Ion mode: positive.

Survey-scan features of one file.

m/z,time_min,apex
275.994,0.99,4.3e1
313.956,0.99,4.1e1
917.011,0.99,3.9e1
930.011,0.99,3.6e1
1040.944,0.99,3.1e1
147.931,0.99,3.0e1
897.067,0.99,2.9e1
486.972,0.99,2.6e1
931.019,1.00,1.0e2
460.019,1.00,9.0e1
704.043,1.00,7.5e1
313.950,1.00,4.1e1
596.903,1.00,3.4e1
682.976,1.00,3.0e1
499.106,1.00,3.0e1
465.965,1.00,2.8e1
461.029,1.00,2.8e1
594.925,1.01,4.9e1
464.023,1.01,4.4e1
723.961,1.01,3.6e1
414.012,1.01,3.5e1
718.027,1.01,3.5e1
411.006,1.01,4.8e1
627.990,1.01,3.5e1
627.982,1.03,2.7e1
533.058,1.04,7.3e1
291.966,1.05,3.1e1
304.147,1.07,3.6e1
182.964,1.07,3.5e1
531.056,1.07,2.5e1
134.041,1.07,3.1e1
445.037,1.07,2.6e1
185.971,1.07,2.4e1
201.971,1.08,7.6e1
289.971,1.08,3.7e1
277.971,1.08,3.6e1
273.966,1.08,3.4e1
380.842,1.08,3.4e1
271.966,1.09,6.9e1
113.964,1.09,5.9e1
160.947,1.09,4.9e1
154.963,1.09,3.4e1
178.037,1.09,3.1e1
100.507,1.09,2.7e1
186.980,1.10,7.1e1
172.976,1.10,5.1e1
126.970,1.10,3.5e1
385.844,1.10,2.9e1
203.967,1.11,4.2e1
125.969,1.11,3.3e1
145.048,1.11,2.4e1
277.025,1.12,6.3e1
142.964,1.12,3.4e1
386.838,1.12,3.3e1
131.035,1.12,3.0e1
227.980,1.12,4.2e1
450.850,1.12,3.7e1
381.841,1.12,3.2e1
309.092,1.13,2.9e1
137.966,1.13,2.6e1
140.953,1.13,2.3e1
117.962,1.14,4.0e1
366.966,1.15,5.3e1
187.980,1.15,4.9e1
252.962,1.15,2.3e1
396.988,1.16,9.2e1
452.842,1.16,5.5e1
250.964,1.16,5.2e1
291.013,1.16,2.8e1
157.978,1.16,2.3e1
277.967,1.17,9.0e1
177.044,1.17,6.9e1
377.857,1.17,4.5e1
449.849,1.17,4.3e1
368.974,1.17,2.8e1
171.968,1.17,2.7e1
385.835,1.17,2.4e1
169.974,1.18,6.7e1
366.974,1.18,6.4e1
450.844,1.18,5.2e1
172.974,1.18,5.2e1
190.949,1.18,4.0e1
223.060,1.18,2.9e1
238.946,1.18,7.8e1
234.954,1.18,4.6e1
336.966,1.18,3.6e1
129.023,1.18,2.7e1
381.849,1.18,2.7e1
364.978,1.19,8.5e1
379.843,1.19,3.2e1
235.967,1.19,3.0e1
368.967,1.19,3.0e1
230.985,1.20,7.2e1
291.961,1.20,2.4e1
201.968,1.22,5.0e1
149.933,1.22,4.5e1
278.965,1.22,4.1e1
159.969,1.22,2.7e1
271.970,1.23,9.3e1
116.955,1.23,4.3e1
